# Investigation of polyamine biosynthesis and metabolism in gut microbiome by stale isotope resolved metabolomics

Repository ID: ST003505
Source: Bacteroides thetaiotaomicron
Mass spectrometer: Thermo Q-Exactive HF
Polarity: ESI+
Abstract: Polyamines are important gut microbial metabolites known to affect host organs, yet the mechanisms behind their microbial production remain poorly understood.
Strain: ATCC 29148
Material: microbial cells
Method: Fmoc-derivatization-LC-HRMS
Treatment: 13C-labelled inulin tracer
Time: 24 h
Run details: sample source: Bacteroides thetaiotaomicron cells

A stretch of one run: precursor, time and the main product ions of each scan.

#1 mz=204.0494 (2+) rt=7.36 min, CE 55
[56.9656, 406],[65.9058, 18],[70.0658, 43],[74.3528, 18],[84.0812, 21],[84.9602, 20],[97.0079, 46],[100.0075, 19],[105.0704, 23],[116.0022, 25],[118.0180, 28],[118.0653, 23],[120.0445, 124],[120.0808, 31],[121.0286, 19],[139.0185, 19],[140.0017, 36],[142.0176, 31],[146.0601, 21],[149.0236, 118],[150.0074, 61],[158.0127, 83],[160.0283, 37],[168.0180, 20],[171.0265, 18],[176.0133, 45],[176.0222, 26],[178.0779, 656],[179.0859, 1000],[180.0893, 137],[180.9601, 79],[181.0284, 18],[185.0793, 22],[198.9704, 29],[304.8635, 33],[304.8842, 28]

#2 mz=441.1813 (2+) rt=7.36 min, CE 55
[70.0658, 25],[84.0814, 125],[98.0969, 20],[112.0762, 15],[156.1023, 35],[175.0662, 23],[178.0779, 566],[179.0859, 1000],[180.0891, 193],[181.0924, 13],[189.0818, 25],[190.0297, 19],[190.0849, 13],[192.0814, 18],[199.0664, 36],[200.0695, 20],[201.0728, 16],[202.1078, 12],[203.0343, 18],[217.0764, 33],[218.0804, 18],[219.0832, 19],[238.0875, 19],[239.0706, 65],[256.0970, 153],[257.0810, 135],[274.1075, 58],[275.0925, 17],[279.1136, 25],[280.0973, 14],[282.0762, 156],[300.0869, 150],[305.0929, 24],[323.1037, 13],[380.3307, 41],[381.3356, 12]

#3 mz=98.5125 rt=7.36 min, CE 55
[55.0188, 14],[56.9430, 14],[56.9656, 1000],[58.0295, 16],[68.9528, 76],[70.0659, 48],[71.0501, 12],[72.9379, 40],[73.9757, 11],[79.0548, 15],[81.0705, 37],[87.0046, 21],[90.9483, 16]

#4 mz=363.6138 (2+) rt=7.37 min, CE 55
[61.0241, 12],[61.0482, 11],[68.5685, 12],[71.2808, 13],[71.4260, 11],[81.0707, 21],[84.0815, 42],[96.9452, 11],[113.4332, 11],[136.5851, 12],[155.1180, 14],[165.0703, 26],[177.0701, 19],[178.0779, 644],[179.0859, 1000],[180.0891, 111],[204.8655, 25],[204.8754, 21],[269.5107, 11],[281.1558, 34],[282.1402, 17],[299.1662, 36],[304.8633, 15],[304.8816, 22],[305.4109, 13],[309.1512, 45],[325.1458, 35],[350.1773, 32],[374.1782, 38],[392.1876, 65],[393.1903, 13],[440.1372, 17],[443.2755, 11],[497.8273, 11],[534.1974, 12],[551.9402, 14]

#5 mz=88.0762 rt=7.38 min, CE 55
[70.0659, 8],[88.0763, 1000]

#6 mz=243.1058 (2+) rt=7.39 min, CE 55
[57.0707, 32],[67.0551, 24],[70.0659, 38],[71.0862, 23],[71.3268, 20],[81.0706, 33],[84.0815, 31],[84.9604, 53],[95.0859, 26],[105.0703, 50],[107.0497, 31],[123.0445, 44],[133.0651, 69],[155.9002, 42],[178.0779, 720],[179.0859, 1000],[180.0890, 119],[199.1232, 48],[202.3981, 87],[202.4096, 35],[217.0667, 33],[226.2533, 19],[238.1040, 99],[240.1191, 135],[247.1140, 44],[256.1143, 120],[257.1158, 19],[258.0753, 19],[258.1302, 207],[259.1323, 47],[260.0925, 36],[261.1200, 20],[265.0975, 29],[281.1461, 27],[304.8642, 47],[304.8849, 23]

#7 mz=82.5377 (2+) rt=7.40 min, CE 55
[55.0552, 87],[56.9656, 1000],[58.5056, 73],[59.5222, 35],[60.0225, 40],[60.9586, 46],[61.0058, 31],[62.0250, 39],[65.9107, 30],[65.9199, 29],[65.9396, 36],[67.5106, 217],[70.0136, 34],[71.0298, 692],[71.3880, 34],[71.5303, 39],[72.0288, 82],[74.2366, 30],[76.1818, 29],[76.5158, 134],[77.0091, 37],[77.6288, 30],[79.0186, 33],[80.0350, 224],[80.9322, 76],[81.0339, 49],[82.5378, 256],[85.5213, 33],[88.0238, 41],[100.0249, 207],[110.3760, 30],[118.0355, 52],[121.9584, 64],[123.0412, 34],[130.9589, 72],[148.9694, 81]

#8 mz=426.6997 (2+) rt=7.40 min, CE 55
[70.0659, 189],[74.1676, 15],[81.0705, 20],[84.0450, 19],[84.0814, 95],[97.0080, 14],[98.0970, 158],[98.9522, 13],[120.0811, 37],[129.1024, 50],[130.0500, 41],[145.0498, 20],[147.0765, 53],[147.7336, 14],[148.0185, 14],[151.3939, 13],[158.0033, 28],[161.9982, 14],[166.1411, 14],[176.0135, 72],[178.0779, 481],[179.0859, 1000],[180.0892, 261],[181.0923, 27],[202.1068, 14],[203.0970, 22],[204.1004, 16],[206.4301, 35],[227.0705, 13],[244.1286, 14],[304.8652, 21],[315.1174, 15],[315.3741, 15],[380.3315, 655],[381.3347, 181],[470.8151, 15]

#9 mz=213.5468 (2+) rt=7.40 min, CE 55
[50.0278, 164],[55.0551, 277],[56.9656, 847],[57.0707, 388],[61.0251, 175],[65.8302, 166],[67.0550, 264],[68.9980, 183],[69.0706, 193],[70.0659, 301],[71.2939, 165],[72.0451, 178],[72.0816, 390],[79.0548, 287],[81.9363, 172],[84.0813, 341],[84.9603, 491],[85.0403, 389],[86.0971, 483],[88.0765, 312],[91.0547, 265],[95.0861, 353],[96.9728, 174],[111.0079, 261],[137.0598, 252],[140.1437, 363],[141.0700, 392],[156.0808, 173],[169.0654, 187],[178.0781, 757],[179.0864, 1000],[180.0897, 388],[187.0759, 200],[242.3293, 167],[255.9976, 174],[256.1728, 173]

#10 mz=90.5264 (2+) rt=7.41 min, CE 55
[51.5350, 101],[56.9656, 705],[65.0393, 180],[65.9477, 107],[65.9885, 148],[65.9931, 107],[66.0202, 128],[66.7722, 132],[67.5106, 243],[68.6026, 104],[68.6852, 107],[68.9529, 647],[71.4022, 132],[71.4839, 155],[71.4893, 99],[71.4980, 104],[71.5196, 108],[72.9378, 210],[74.6068, 103],[76.5157, 213],[82.8647, 112],[84.6792, 135],[84.7873, 120],[84.8738, 137],[87.0047, 297],[88.6594, 120],[88.6982, 102],[93.4184, 95],[113.9642, 1000],[115.9646, 115],[120.7067, 100],[121.6268, 95],[131.9742, 268],[132.4910, 99],[156.8522, 95],[165.8805, 113]

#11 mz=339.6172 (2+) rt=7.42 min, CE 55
[57.0707, 37],[59.1062, 27],[65.8035, 31],[67.0548, 37],[68.4465, 30],[71.2684, 30],[77.4771, 27],[77.5032, 28],[78.8512, 27],[81.0705, 64],[84.0814, 74],[84.5464, 28],[106.9823, 27],[110.4546, 27],[121.1018, 37],[123.2397, 27],[124.8164, 29],[133.1010, 30],[145.0497, 51],[178.0780, 622],[179.0859, 1000],[180.0894, 126],[181.0925, 36],[182.9850, 29],[183.0231, 63],[202.1080, 31],[203.1115, 27],[207.3285, 64],[240.1193, 35],[254.0803, 28],[270.0534, 35],[272.0699, 45],[302.5785, 28],[304.8662, 31],[567.3201, 33],[592.8432, 32]

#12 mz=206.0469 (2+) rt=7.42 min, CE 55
[56.9656, 245],[57.0707, 97],[63.2809, 62],[68.4679, 62],[71.2697, 60],[71.2908, 64],[74.2714, 67],[84.9603, 149],[91.0546, 59],[95.0862, 65],[97.0082, 74],[105.0704, 65],[106.0655, 61],[116.0531, 109],[118.0653, 109],[120.0811, 125],[121.0286, 92],[121.0763, 74],[132.0808, 81],[139.0868, 61],[144.0811, 92],[146.0600, 147],[149.0235, 686],[150.0271, 81],[152.0024, 62],[158.0126, 65],[164.4411, 74],[170.0127, 178],[178.0780, 644],[179.0862, 1000],[180.0894, 309],[188.0231, 84],[188.0705, 63],[202.5842, 396],[304.8611, 94],[304.8824, 154]

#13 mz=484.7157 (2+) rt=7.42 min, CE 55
[68.4512, 12],[70.0659, 137],[82.0657, 15],[84.0814, 65],[99.0558, 26],[127.0504, 14],[129.1025, 21],[137.1071, 10],[147.1128, 16],[153.1024, 11],[162.9843, 12],[165.0701, 29],[167.0817, 26],[178.0779, 415],[179.0859, 1000],[180.0892, 216],[181.0911, 54],[190.9796, 14],[195.0770, 16],[203.9749, 31],[217.1335, 24],[221.9857, 39],[242.1088, 14],[243.1115, 11],[245.0877, 23],[249.9801, 24],[260.1185, 32],[261.1222, 36],[262.1131, 63],[263.0368, 26],[306.1043, 10],[809.6350, 10]

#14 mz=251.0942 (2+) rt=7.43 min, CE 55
[56.9657, 12],[156.0336, 16],[166.0180, 14],[174.0441, 11],[177.0700, 11],[178.0779, 693],[179.0859, 1000],[180.0891, 143],[184.0288, 18],[197.0240, 19],[203.0341, 34],[204.7081, 13],[215.0341, 76],[233.0446, 36],[236.0708, 12],[238.0862, 49],[239.0709, 25],[245.0813, 12],[254.0815, 88],[255.0853, 10],[256.0970, 415],[257.0819, 20],[257.1008, 43],[263.0930, 11],[270.0766, 39],[272.0919, 53],[274.1075, 233],[275.1111, 20],[279.1129, 38],[297.1242, 19],[300.0866, 13],[304.8658, 11]

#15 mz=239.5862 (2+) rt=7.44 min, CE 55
[56.9657, 30],[59.0937, 19],[65.9784, 17],[67.4138, 18],[68.6163, 17],[81.1101, 19],[81.1605, 19],[84.8163, 18],[84.9603, 39],[87.6618, 19],[97.3058, 18],[143.1264, 20],[158.0489, 22],[160.3642, 19],[165.0699, 35],[178.0779, 671],[179.0860, 1000],[180.0890, 200],[183.0443, 29],[185.0605, 26],[187.0759, 47],[202.9617, 74],[205.0867, 23],[215.0344, 35],[231.0653, 18],[233.0457, 36],[249.0757, 19],[252.0655, 40],[254.0814, 51],[256.0970, 241],[257.1001, 36],[270.0758, 32],[272.0916, 35],[274.1080, 156],[279.1134, 23],[304.8760, 72]

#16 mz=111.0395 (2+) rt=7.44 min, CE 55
[50.6313, 302],[54.4791, 287],[63.1638, 296],[65.1345, 303],[65.7355, 304],[68.9529, 1000],[70.9426, 707],[71.2046, 318],[73.9542, 278],[74.3337, 300],[77.3766, 344],[84.0815, 463],[86.9935, 339],[96.5315, 679],[98.9908, 272],[105.0039, 724],[105.5365, 452],[107.4761, 290],[108.0394, 367],[122.2015, 288],[191.2689, 315],[208.2711, 411],[208.2807, 414]

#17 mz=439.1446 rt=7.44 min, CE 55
[70.0659, 44],[81.0705, 17],[84.0815, 27],[88.0400, 39],[138.0343, 64],[146.0392, 34],[156.0606, 17],[157.0556, 16],[162.0346, 31],[163.0549, 16],[163.0661, 19],[164.0500, 23],[171.0713, 24],[172.0187, 60],[172.0553, 24],[173.0505, 22],[173.0872, 35],[174.0708, 82],[175.0660, 78],[178.0779, 657],[179.0859, 1000],[180.0892, 102],[187.0664, 20],[189.0551, 16],[189.0816, 177],[190.0293, 100],[190.0659, 35],[191.0975, 30],[192.0814, 44],[199.0659, 231],[215.0609, 26],[217.0766, 484],[218.0611, 16],[218.0810, 16],[282.1038, 23],[300.1143, 19]

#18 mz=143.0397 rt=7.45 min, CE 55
[60.9873, 179],[66.0373, 89],[66.0592, 77],[78.9978, 444],[84.9263, 83],[84.9604, 284],[97.0082, 626],[102.0135, 106],[120.0239, 805],[138.0343, 1000],[139.1004, 80]

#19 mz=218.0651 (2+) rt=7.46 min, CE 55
[56.9656, 116],[70.0659, 18],[84.9603, 44],[116.0025, 23],[120.0813, 21],[138.9950, 19],[141.0339, 27],[142.0177, 36],[143.0495, 35],[146.9964, 34],[147.9922, 30],[158.0490, 37],[160.0281, 40],[170.0125, 43],[171.0445, 38],[174.0441, 18],[176.0603, 29],[177.0704, 19],[178.0779, 703],[179.0860, 1000],[180.0893, 179],[181.0927, 18],[183.0444, 45],[185.0600, 51],[187.0756, 104],[188.0231, 33],[189.0548, 54],[190.0296, 20],[190.0394, 30],[203.1433, 31],[205.0867, 30],[207.0658, 29],[213.0553, 26],[215.0349, 18],[231.0660, 30],[233.0451, 28]

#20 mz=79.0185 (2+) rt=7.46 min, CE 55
[56.9656, 800],[57.2651, 58],[65.8678, 65],[65.8765, 67],[65.9084, 55],[67.5106, 80],[68.5392, 88],[68.5499, 59],[69.0377, 62],[72.9377, 84],[76.5158, 182],[95.0497, 204],[97.0082, 1000],[101.8070, 69],[111.0238, 59],[113.9639, 69],[124.2916, 61],[153.2552, 64]

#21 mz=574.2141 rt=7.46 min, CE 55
[58.9601, 14],[70.0660, 66],[84.0815, 57],[101.0435, 16],[107.0495, 35],[129.1023, 16],[178.0779, 578],[179.0859, 1000],[180.0895, 141],[187.9941, 18],[202.0404, 23],[210.0832, 18],[228.0924, 46],[239.0706, 19],[245.0946, 19],[246.1024, 54],[283.0038, 17],[289.1126, 25],[295.0871, 30],[300.0872, 20],[304.8766, 85],[306.1394, 24],[323.1183, 84],[334.1343, 111],[341.2924, 19],[352.1456, 20],[353.1293, 30],[495.4439, 20],[498.7584, 17],[547.2294, 17]

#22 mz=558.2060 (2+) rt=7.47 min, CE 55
[77.6078, 13],[84.0815, 13],[157.0810, 10],[177.0704, 13],[178.0779, 455],[179.0858, 1000],[180.0892, 121],[186.2672, 11],[203.1580, 53],[211.0763, 17],[229.0864, 12],[254.0814, 19],[260.0736, 11],[266.1179, 13],[270.1129, 14],[272.0928, 62],[278.1183, 11],[290.1028, 23],[295.1450, 12],[304.8614, 19],[304.8817, 18],[315.1167, 27],[321.1233, 20],[341.0947, 11],[353.0965, 15],[364.1670, 12],[406.1770, 45],[426.1487, 59],[427.1518, 13],[1044.3247, 11]

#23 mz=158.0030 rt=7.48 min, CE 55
[60.9873, 27],[78.9977, 353],[97.0082, 1000],[99.0125, 10],[102.0136, 14],[106.9924, 372],[120.0239, 78],[125.0028, 516],[130.0081, 48],[148.0186, 38]

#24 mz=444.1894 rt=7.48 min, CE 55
[70.0658, 111],[73.9552, 29],[81.0110, 34],[86.0971, 38],[96.9933, 36],[151.9727, 35],[178.0779, 860],[179.0859, 1000],[180.0891, 100],[253.2316, 39],[259.2773, 33],[259.7511, 31],[284.0733, 33],[304.8799, 102],[336.3904, 37],[345.4135, 37]

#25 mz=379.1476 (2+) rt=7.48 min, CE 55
[60.8392, 17],[60.8790, 16],[65.7045, 16],[68.3566, 16],[68.3587, 20],[70.0659, 40],[70.5596, 17],[71.0622, 15],[81.0705, 29],[84.0815, 25],[96.4992, 16],[96.9786, 16],[102.0917, 18],[115.0871, 32],[123.1172, 16],[126.2562, 15],[145.0497, 20],[178.0779, 449],[179.0859, 1000],[180.0891, 160],[202.1072, 15],[216.9673, 15],[228.0658, 37],[238.3411, 16],[242.0816, 15],[282.1120, 15],[284.1259, 15],[296.1293, 19],[301.0892, 15],[304.8622, 55],[304.8844, 46],[452.5986, 16],[555.7043, 15],[652.1810, 15],[657.8206, 15],[699.0101, 17]

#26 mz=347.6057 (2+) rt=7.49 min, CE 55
[57.0708, 27],[70.0658, 63],[71.0693, 19],[81.0706, 19],[84.0816, 27],[88.0763, 111],[89.0796, 27],[102.0919, 101],[103.0954, 20],[145.0498, 19],[178.0779, 675],[179.0859, 1000],[180.0891, 115],[194.0973, 30],[202.1079, 15],[203.1770, 32],[211.0755, 48],[217.0686, 16],[229.0865, 28],[254.0812, 33],[260.0744, 25],[266.1184, 23],[270.1132, 19],[272.0919, 124],[284.1295, 17],[284.2946, 32],[285.2984, 270],[286.3014, 18],[290.1031, 27],[295.1453, 22],[315.1165, 41],[328.1013, 18],[329.3245, 18],[364.1665, 23],[406.1776, 20],[426.1498, 27]

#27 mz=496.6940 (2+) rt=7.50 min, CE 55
[70.0659, 81],[70.3908, 11],[84.0815, 30],[86.0969, 17],[88.4045, 11],[127.0868, 11],[178.0779, 473],[179.0859, 1000],[180.0892, 146],[211.2679, 10],[244.3636, 11],[268.1239, 26],[270.1399, 11],[286.1346, 39],[300.0877, 14],[348.4833, 11],[360.8312, 12],[368.7441, 11],[397.1821, 14],[425.1769, 13],[486.7746, 11],[591.6428, 11],[890.3561, 12]

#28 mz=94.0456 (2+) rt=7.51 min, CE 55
[53.0394, 76],[59.1874, 43],[67.0551, 124],[70.9749, 50],[71.0300, 136],[80.0353, 46],[80.5510, 46],[80.9319, 96],[81.9967, 95],[82.9950, 48],[84.0864, 42],[84.1374, 48],[90.5315, 45],[91.0017, 600],[92.0005, 200],[100.0072, 48],[102.5096, 145],[103.5082, 51],[104.9083, 64],[105.0455, 56],[118.0055, 49],[120.0222, 48],[121.9582, 517],[123.9551, 184],[130.9585, 606],[132.9555, 168],[139.9686, 61],[147.5726, 43],[148.9689, 1000],[150.9657, 358],[151.9672, 74],[153.2540, 46],[162.9846, 42],[166.9796, 79],[171.9850, 192],[173.9822, 74]

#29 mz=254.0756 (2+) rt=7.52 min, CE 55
[52.3765, 62],[55.0552, 70],[58.5603, 68],[58.6775, 57],[63.1749, 63],[65.6612, 60],[65.6761, 66],[65.7481, 70],[67.0550, 95],[76.9427, 65],[79.8332, 58],[81.0706, 99],[87.8884, 57],[91.5478, 53],[95.0861, 111],[107.0864, 57],[125.0058, 256],[139.4146, 61],[154.9080, 94],[163.0395, 93],[165.0703, 83],[166.0265, 62],[178.0781, 759],[179.0864, 1000],[180.0894, 423],[181.0763, 257],[183.0811, 55],[187.0755, 74],[193.0652, 112],[209.0715, 127],[211.9187, 57],[227.0819, 517],[230.9931, 63],[231.0652, 87],[260.0898, 81],[293.1208, 53]

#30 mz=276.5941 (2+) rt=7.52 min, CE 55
[56.9656, 19],[93.0705, 13],[105.0705, 12],[107.0498, 13],[168.9921, 43],[177.0700, 12],[178.0779, 794],[179.0860, 1000],[180.0083, 12],[180.0892, 143],[187.0028, 81],[188.0109, 12],[197.0606, 12],[198.0189, 60],[204.1406, 39],[205.0137, 18],[223.0627, 14],[224.0708, 53],[230.2667, 12],[238.0501, 18],[240.0658, 36],[241.0738, 90],[242.0813, 295],[243.0848, 24],[246.2615, 32],[258.0762, 18],[259.0840, 12],[260.0918, 126],[265.0975, 22],[304.8625, 16],[304.8806, 19],[330.1129, 120],[331.1172, 17],[348.1232, 219],[349.1272, 24],[371.1402, 23]

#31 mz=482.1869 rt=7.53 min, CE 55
[70.0658, 13],[72.0816, 13],[84.0814, 65],[95.0861, 20],[129.1024, 10],[134.0396, 10],[161.0503, 11],[162.0707, 21],[171.0710, 14],[172.0551, 34],[174.0709, 39],[177.0455, 27],[178.0779, 426],[179.0858, 1000],[180.0892, 91],[188.0861, 13],[197.0869, 20],[205.0403, 13],[207.0557, 17],[213.0818, 14],[214.1133, 27],[215.0973, 27],[224.0978, 23],[231.0918, 27],[240.0925, 57],[242.1081, 159],[243.0923, 50],[258.1032, 27],[260.1188, 255],[261.1029, 46],[286.0995, 17],[304.1085, 46]

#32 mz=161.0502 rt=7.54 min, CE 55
[56.9656, 10],[70.0660, 11],[78.9978, 35],[84.9604, 15],[91.0548, 16],[97.0081, 102],[105.0703, 12],[117.0576, 14],[118.0447, 28],[118.0655, 54],[119.0687, 10],[120.0240, 105],[127.0071, 11],[130.0654, 19],[132.0811, 20],[136.0552, 66],[138.0343, 1000],[139.0374, 11],[152.0501, 10],[161.0502, 130]

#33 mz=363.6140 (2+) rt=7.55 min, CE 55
[58.0660, 24],[63.3171, 23],[65.7967, 26],[65.8561, 22],[66.9266, 21],[68.4762, 24],[68.4927, 23],[70.0659, 28],[80.9138, 22],[80.9549, 21],[81.0705, 32],[84.0816, 42],[88.0765, 45],[102.0919, 24],[117.7006, 21],[120.0808, 23],[121.0288, 26],[123.1170, 29],[142.0655, 51],[145.0500, 25],[165.0708, 29],[178.0780, 678],[179.0859, 1000],[180.0892, 158],[183.8383, 25],[202.1074, 31],[247.3007, 25],[271.2825, 32],[272.4469, 23],[281.1578, 21],[304.8619, 87],[304.8842, 64],[316.1169, 26],[374.1783, 26],[375.8271, 28],[392.1884, 63]

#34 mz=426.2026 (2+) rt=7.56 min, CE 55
[63.3468, 16],[65.8557, 23],[68.5167, 17],[68.5454, 17],[70.0659, 60],[71.2443, 21],[71.2664, 18],[71.3427, 21],[71.3858, 16],[72.0451, 16],[72.0816, 35],[74.3433, 19],[74.3843, 16],[77.5411, 21],[80.9534, 17],[81.0706, 37],[84.0815, 35],[84.5881, 17],[90.0555, 126],[98.0606, 86],[98.0970, 36],[115.0870, 43],[145.0497, 29],[156.6888, 15],[158.0029, 24],[161.9979, 20],[176.0133, 65],[178.0779, 360],[179.0858, 1000],[180.0891, 140],[202.1076, 19],[202.5322, 74],[203.0612, 15],[215.5604, 17],[304.8783, 60],[380.3314, 185]

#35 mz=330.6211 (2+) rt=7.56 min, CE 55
[56.9656, 27],[70.0658, 27],[81.0705, 137],[84.0814, 78],[87.0447, 68],[88.5663, 25],[102.0919, 91],[109.0764, 124],[110.0604, 65],[123.1172, 87],[130.0863, 32],[145.0498, 92],[168.9922, 49],[178.0778, 477],[179.0858, 1000],[180.0892, 75],[187.0027, 195],[198.0189, 102],[201.0183, 36],[202.1078, 95],[202.7092, 146],[205.0135, 28],[224.0712, 64],[228.0656, 85],[240.0655, 60],[241.0731, 57],[242.0814, 366],[243.0652, 32],[243.0844, 25],[258.0761, 28],[260.0919, 141],[265.0973, 39],[282.1126, 27],[304.8753, 91],[327.1355, 37],[348.1229, 45]

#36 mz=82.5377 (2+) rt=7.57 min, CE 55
[55.0551, 72],[56.6219, 24],[56.9656, 1000],[58.5056, 33],[60.5207, 35],[60.9586, 43],[62.0247, 46],[65.8337, 25],[65.8876, 34],[67.0425, 31],[67.5107, 206],[68.0123, 29],[71.0299, 575],[71.5301, 34],[72.0287, 61],[74.2993, 28],[74.3756, 24],[76.5159, 92],[77.5744, 33],[77.5826, 24],[79.0186, 56],[80.0351, 190],[80.9321, 62],[82.5377, 167],[84.4502, 25],[88.0237, 35],[88.4579, 24],[100.0248, 182],[102.0225, 26],[104.8928, 23],[118.0351, 31],[121.9581, 47],[130.9586, 52],[147.8512, 24],[148.9689, 69],[155.3740, 27]

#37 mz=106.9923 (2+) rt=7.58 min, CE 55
[56.8113, 11],[60.9874, 30],[64.9280, 94],[66.0761, 12],[68.7134, 10],[74.5288, 12],[77.4849, 11],[78.9977, 243],[79.0549, 52],[80.2265, 10],[91.0548, 29],[93.0578, 11],[95.0496, 25],[97.0081, 1000],[102.0137, 22],[113.7944, 10],[120.0239, 142],[123.9645, 14],[204.4065, 11],[210.8289, 10],[211.9142, 13]

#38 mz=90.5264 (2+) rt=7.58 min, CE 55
[50.9551, 110],[56.9657, 396],[63.3602, 98],[65.0394, 208],[65.9764, 107],[67.5107, 135],[68.5768, 106],[68.6318, 103],[68.6865, 102],[68.9529, 753],[72.9380, 179],[76.5159, 195],[80.9987, 107],[82.5863, 101],[87.0047, 412],[92.6160, 98],[108.2295, 100],[108.2735, 102],[113.9642, 1000],[115.9643, 197],[117.5541, 110],[120.0129, 113],[125.3624, 101],[131.9746, 296],[133.2340, 96]

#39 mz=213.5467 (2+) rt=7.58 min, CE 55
[55.0550, 128],[56.9656, 371],[57.0707, 467],[65.8114, 131],[67.0551, 125],[68.5688, 133],[68.5822, 138],[69.0707, 118],[71.0862, 177],[71.3584, 130],[71.3994, 148],[72.0815, 254],[74.2541, 116],[77.6052, 140],[83.0860, 152],[84.9604, 391],[86.0970, 207],[88.0763, 264],[88.5715, 127],[91.0550, 180],[95.0861, 150],[97.0080, 124],[111.0083, 125],[141.0702, 320],[169.0649, 140],[178.0776, 398],[179.0857, 435],[180.0893, 154],[181.0651, 192],[181.8046, 128],[189.0551, 164],[202.2308, 1000],[244.2987, 125],[304.8607, 251],[304.8820, 419],[342.6177, 117]

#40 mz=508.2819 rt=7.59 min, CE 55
[56.0503, 12],[70.0659, 47],[84.0815, 124],[86.0972, 16],[110.0969, 48],[112.1125, 29],[140.0709, 17],[160.0551, 19],[163.1237, 15],[177.0706, 16],[178.0780, 574],[179.0859, 1000],[180.0893, 95],[187.0652, 11],[191.1181, 16],[199.0660, 11],[211.0657, 13],[238.1144, 11],[243.0927, 12],[250.1136, 15],[258.1037, 12],[266.1087, 20],[268.1240, 59],[269.1081, 16],[286.1337, 38],[287.1196, 17],[312.1140, 17]
